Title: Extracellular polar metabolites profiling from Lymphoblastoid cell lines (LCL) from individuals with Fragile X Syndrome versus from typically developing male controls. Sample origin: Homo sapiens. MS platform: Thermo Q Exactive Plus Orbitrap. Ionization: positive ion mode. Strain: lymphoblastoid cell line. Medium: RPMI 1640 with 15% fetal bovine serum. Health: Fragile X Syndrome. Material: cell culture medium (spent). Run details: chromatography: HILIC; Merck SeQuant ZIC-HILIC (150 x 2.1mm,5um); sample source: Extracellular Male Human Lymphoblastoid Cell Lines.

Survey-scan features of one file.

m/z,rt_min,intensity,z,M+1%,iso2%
93.045,8.73,3.3e5,-,-,-
122.081,8.73,3.2e5,-,-,-
130.045,8.73,3.1e5,-,-,-
157.074,8.73,2.9e5,-,-,-
203.114,8.73,2.5e5,-,-,-
201.017,8.73,2.0e5,-,-,-
394.996,8.73,1.9e5,-,-,-
157.061,8.73,1.7e5,-,-,-
209.103,8.73,1.6e5,-,-,-
226.037,8.73,1.3e5,-,-,-
152.082,8.73,1.1e5,-,-,-
126.128,8.73,1.1e5,-,-,-
111.068,8.73,9.9e4,-,-,-
333.060,8.73,9.2e4,-,-,-
381.031,8.73,9.2e4,-,-,-
141.102,8.73,9.0e4,-,-,-
214.099,8.73,8.6e4,-,-,-
182.084,8.73,8.3e4,-,-,-
214.012,8.73,7.9e4,-,-,-
82.053,8.73,7.7e4,-,-,-
263.073,8.73,6.4e4,-,-,-
317.082,8.75,3.6e5,-,-,-
161.128,8.75,2.8e5,-,-,-
353.028,8.75,2.4e5,-,-,-
375.010,8.75,1.8e5,-,-,-
352.029,8.75,1.6e5,-,-,-
361.046,8.75,1.1e5,-,-,-
130.061,8.75,8.9e4,-,-,-
396.992,8.75,8.4e4,-,-,-
203.012,8.75,8.1e4,-,-,-
120.081,8.75,6.8e4,-,-,-
213.094,8.75,6.3e4,-,-,-
71.069,8.75,5.3e4,-,-,-
200.201,8.75,5.1e4,-,-,-
85.029,8.78,3.8e5,-,-,-
131.034,8.78,3.8e5,-,-,-
149.057,8.78,3.8e5,-,-,-
76.040,8.78,3.7e5,-,-,-
166.086,8.78,1.2e5,-,-,-
85.042,8.78,1.1e5,-,-,-
145.097,8.78,1.1e5,-,-,-
247.002,8.78,1.0e5,-,-,-
119.058,8.78,1.0e5,-,-,-
299.036,8.78,7.9e4,-,-,-
238.118,8.78,7.3e4,-,-,-
132.054,8.80,3.7e5,-,-,-
204.134,8.80,3.0e5,-,-,-
868.365,8.80,2.7e5,2,67,-
101.035,8.80,1.7e5,-,-,-
238.045,8.80,1.4e5,-,-,-
374.012,8.80,1.3e5,-,-,-
89.108,8.80,9.9e4,-,-,-
211.056,8.80,7.1e4,-,-,-
140.986,8.82,2.3e5,-,-,-
83.022,8.82,2.0e5,-,-,-
216.063,8.82,2.0e5,-,-,-
164.092,8.82,1.8e5,-,-,-
190.107,8.82,1.8e5,-,-,-
235.128,8.82,1.4e5,-,-,-
158.092,8.82,6.9e4,-,-,-
329.148,8.85,3.1e5,-,-,-
177.062,8.85,3.1e5,-,-,-
114.055,8.85,2.6e5,-,-,-
139.011,8.85,1.6e5,-,-,-
399.144,8.85,1.3e5,-,-,-
100.051,8.85,8.9e4,-,-,-
177.100,8.85,7.3e4,-,-,-
101.060,8.85,7.1e4,-,-,-
169.097,8.85,6.0e4,-,-,-
150.055,8.85,5.9e4,-,-,-
247.165,8.85,5.7e4,-,-,-
337.017,8.87,2.7e5,-,-,-
358.999,8.87,2.5e5,-,-,-
221.025,8.87,2.0e5,-,-,-
215.114,8.87,1.7e5,-,-,-
215.017,8.87,1.5e5,-,-,-
291.118,8.87,1.3e5,-,-,-
206.055,8.87,1.3e5,-,-,-
339.012,8.87,9.4e4,-,-,-
160.073,8.87,7.2e4,-,-,-
101.108,8.87,6.4e4,-,-,-
247.140,8.87,5.5e4,-,-,-
183.149,8.87,5.3e4,-,-,-
144.065,8.90,3.6e5,-,-,-
115.087,8.90,3.6e5,-,-,-
133.097,8.90,1.6e5,-,-,-
130.097,8.90,1.2e5,-,-,-
141.066,8.90,1.2e5,-,-,-
347.043,8.90,1.1e5,-,-,-
338.014,8.90,7.7e4,-,-,-
360.994,8.90,7.6e4,-,-,-
200.103,8.90,6.8e4,-,-,-
139.988,8.92,3.2e5,-,-,-
187.001,8.92,3.0e5,-,-,-
230.991,8.92,3.0e5,-,-,-
228.027,8.92,2.7e5,-,-,-
232.986,8.92,1.2e5,-,-,-
124.041,8.92,7.4e4,-,-,-
367.120,8.92,6.3e4,-,-,-
199.082,8.92,5.6e4,-,-,-
159.157,8.92,4.8e4,-,-,-
302.134,8.92,4.7e4,-,-,-
83.050,8.92,4.6e4,-,-,-
344.983,8.94,2.5e5,-,-,-
323.001,8.94,2.4e5,-,-,-
220.067,8.94,2.2e5,-,-,-
74.024,8.94,1.6e5,-,-,-
188.996,8.94,1.4e5,-,-,-
227.010,8.94,1.3e5,-,-,-
272.017,8.94,1.3e5,-,-,-
324.997,8.94,9.4e4,-,-,-
346.979,8.94,8.8e4,-,-,-
182.022,8.94,7.0e4,-,-,-
231.988,8.94,6.6e4,-,-,-
193.982,8.94,5.2e4,-,-,-
502.315,8.94,5.0e4,-,-,-
140.996,8.94,5.0e4,-,-,-
113.103,8.94,4.8e4,-,-,-
345.033,8.94,4.5e4,-,-,-
185.983,8.94,4.1e4,-,-,-
102.066,8.94,3.0e4,-,-,-
333.027,8.97,1.7e5,-,-,-
199.990,8.97,1.1e5,-,-,-
252.973,8.97,1.0e5,-,-,-
230.023,8.97,1.0e5,-,-,-
366.965,8.97,8.3e4,-,-,-
355.010,8.97,7.8e4,-,-,-
311.033,8.97,6.9e4,-,-,-
270.148,8.97,5.5e4,-,-,-
191.040,8.97,5.2e4,-,-,-
133.133,8.99,4.5e4,-,-,-
148.133,8.99,3.7e4,-,-,-
136.112,8.99,3.5e4,-,-,-
912.662,9.02,1.0e5,-,-,-
241.129,9.04,1.5e5,-,-,-
155.081,9.04,4.3e4,-,-,-
262.038,9.06,1.9e5,-,-,-
124.041,9.06,7.8e4,-,-,-
306.001,9.06,7.0e4,-,-,-
97.992,9.06,6.3e4,-,-,-
137.071,9.06,5.2e4,-,-,-
113.111,9.06,5.0e4,-,-,-
310.113,9.06,4.8e4,-,-,-
192.032,9.06,4.4e4,-,-,-
237.087,9.06,4.1e4,-,-,-
284.019,9.06,3.6e4,-,-,-
289.976,9.09,6.6e4,-,-,-
132.987,9.09,6.3e4,-,-,-
351.212,9.09,5.7e4,-,-,-
143.118,9.09,5.1e4,-,-,-
198.017,9.09,4.8e4,-,-,-
126.103,9.09,4.4e4,-,-,-
108.081,9.09,4.0e4,-,-,-
329.077,9.09,4.0e4,-,-,-
161.096,9.09,3.8e4,-,-,-
166.046,9.09,3.6e4,-,-,-
163.112,9.09,3.2e4,-,-,-
199.108,9.09,3.1e4,-,-,-
221.003,9.11,7.6e4,-,-,-
845.311,9.11,4.9e4,-,-,-
117.960,9.11,4.9e4,-,-,-
200.040,9.11,4.6e4,-,-,-
123.092,9.11,3.9e4,-,-,-
142.948,9.11,3.5e4,-,-,-
232.169,9.11,2.7e4,-,-,-
298.100,9.14,2.4e5,-,-,-
255.046,9.14,2.0e5,-,-,-
162.998,9.14,1.6e5,-,-,-
184.980,9.14,1.4e5,-,-,-
132.003,9.14,1.2e5,-,-,-
134.027,9.14,1.1e5,-,-,-
320.082,9.14,6.6e4,-,-,-
82.014,9.14,4.7e4,-,-,-
222.022,9.14,4.5e4,-,-,-
101.116,9.14,4.0e4,-,-,-
190.050,9.14,3.8e4,-,-,-
332.330,9.14,3.8e4,-,-,-
146.027,9.14,3.6e4,-,-,-
157.994,9.14,3.2e4,-,-,-
277.028,9.16,1.3e5,-,-,-
298.052,9.16,8.8e4,-,-,-
220.019,9.16,7.1e4,-,-,-
299.010,9.16,6.0e4,-,-,-
141.051,9.16,5.6e4,-,-,-
176.055,9.16,5.5e4,-,-,-
223.056,9.16,5.1e4,-,-,-
154.097,9.19,5.3e4,-,-,-
144.927,9.19,4.8e4,-,-,-
202.992,9.19,4.6e4,-,-,-
195.113,9.19,4.1e4,-,-,-
253.023,9.21,5.0e4,-,-,-
160.097,9.21,4.5e4,-,-,-
128.954,9.23,2.9e5,-,-,-
277.150,9.23,7.5e4,-,-,-
245.074,9.23,6.5e4,-,-,-
121.076,9.23,3.1e4,-,-,-
198.007,9.26,1.0e5,-,-,-
176.066,9.26,8.9e4,-,-,-
576.192,9.26,6.6e4,-,-,-
260.053,9.26,5.1e4,-,-,-
